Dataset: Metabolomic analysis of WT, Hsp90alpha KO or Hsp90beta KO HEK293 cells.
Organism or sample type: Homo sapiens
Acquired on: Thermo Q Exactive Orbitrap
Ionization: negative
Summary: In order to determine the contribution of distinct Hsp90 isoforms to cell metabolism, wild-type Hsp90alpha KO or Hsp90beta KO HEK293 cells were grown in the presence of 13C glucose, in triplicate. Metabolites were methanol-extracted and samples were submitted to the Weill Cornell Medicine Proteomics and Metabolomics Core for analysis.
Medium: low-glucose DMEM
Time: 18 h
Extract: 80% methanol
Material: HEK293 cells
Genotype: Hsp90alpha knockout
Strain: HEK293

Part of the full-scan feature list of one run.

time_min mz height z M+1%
7.47 288.005 3.4e4 - -
7.49 374.115 2.4e5 1 22
7.49 290.055 1.7e5 - -
7.49 407.172 7.6e4 - -
7.49 372.058 7.5e4 - -
7.49 232.026 7.5e4 - -
7.49 264.022 7.5e4 - -
7.49 456.119 7.4e4 - -
7.49 450.102 6.6e4 - -
7.49 401.079 5.9e4 - -
7.49 420.198 4.7e4 - -
7.49 532.104 4.5e4 - -
7.49 323.041 4.3e4 - -
7.51 319.076 4.2e5 1 11
7.51 306.033 3.8e5 - -
7.51 206.002 3.4e5 - -
7.51 188.036 2.2e5 - -
7.51 312.050 1.8e5 - -
7.51 149.043 1.8e5 - -
7.51 286.089 1.0e5 - -
7.51 100.040 9.5e4 - -
7.51 395.063 9.4e4 - -
7.51 216.031 6.4e4 - -
7.51 246.021 5.8e4 - -
7.51 379.085 5.2e4 - -
7.51 559.070 3.3e4 - -
7.53 155.002 2.4e5 - -
7.53 233.021 1.7e5 - -
7.53 388.036 1.5e5 - -
7.53 207.999 1.2e5 - -
7.53 477.066 8.4e4 - -
7.53 152.057 5.0e4 - -
7.53 150.023 4.4e4 - -
7.53 184.020 4.0e4 - -
7.55 292.140 2.1e5 - -
7.55 219.077 9.9e4 - -
7.55 215.033 9.3e4 - -
7.55 281.988 5.8e4 - -
7.55 199.072 4.2e4 - -
7.55 394.052 4.0e4 - -
7.55 268.002 3.9e4 - -
7.57 298.160 2.8e5 - -
7.57 172.098 4.8e4 - -
7.57 229.048 3.7e4 - -
7.59 470.039 4.9e4 - -
7.59 363.991 3.8e4 - -
7.61 218.020 1.1e5 - -
7.61 306.058 8.7e4 - -
7.61 301.021 5.6e4 - -
7.61 331.094 4.9e4 - -
7.61 130.083 4.4e4 - -
7.61 264.046 3.8e4 - -
7.61 88.988 3.2e4 - -
7.63 242.065 1.7e5 - -
7.63 245.039 8.0e4 - -
7.63 318.050 3.7e4 - -
7.63 220.017 3.7e4 - -
7.65 325.065 1.0e5 - -
7.65 164.035 6.9e4 - -
7.65 201.088 5.2e4 - -
7.65 263.067 4.7e4 - -
7.65 380.163 4.6e4 - -
7.65 204.098 3.7e4 - -
7.65 407.068 3.5e4 - -
7.68 260.057 6.6e4 - -
7.68 324.068 3.8e4 - -
7.68 157.012 3.2e4 - -
7.70 192.034 9.4e4 - -
7.70 328.039 6.3e4 - -
7.70 119.031 3.3e4 - -
7.70 164.058 3.3e4 - -
7.72 130.042 1.2e5 - -
7.72 222.937 4.2e4 - -
7.74 253.030 9.6e4 - -
7.74 125.001 8.7e4 - -
7.74 203.045 4.3e4 - -
7.74 211.020 3.7e4 - -
7.74 151.990 3.4e4 - -
7.74 315.096 3.3e4 - -
7.76 283.068 1.6e5 - -
7.76 231.036 1.2e5 - -
7.76 329.016 1.1e5 - -
7.76 362.037 9.4e4 - -
7.76 387.026 5.7e4 - -
7.76 180.295 4.3e4 - -
7.76 411.019 4.3e4 - -
7.76 316.049 4.1e4 - -
7.78 179.056 2.4e5 - -
7.78 277.024 1.7e5 - -
7.78 146.082 1.7e5 - -
7.78 190.052 1.5e5 - -
7.78 185.076 1.1e5 - -
7.78 89.034 1.1e5 - -
7.78 193.062 1.0e5 - -
7.78 132.027 9.1e4 - -
7.78 149.993 8.8e4 - -
7.78 261.046 7.7e4 - -
7.78 234.046 7.0e4 - -
7.78 286.051 6.0e4 - -
7.78 198.487 5.9e4 - -
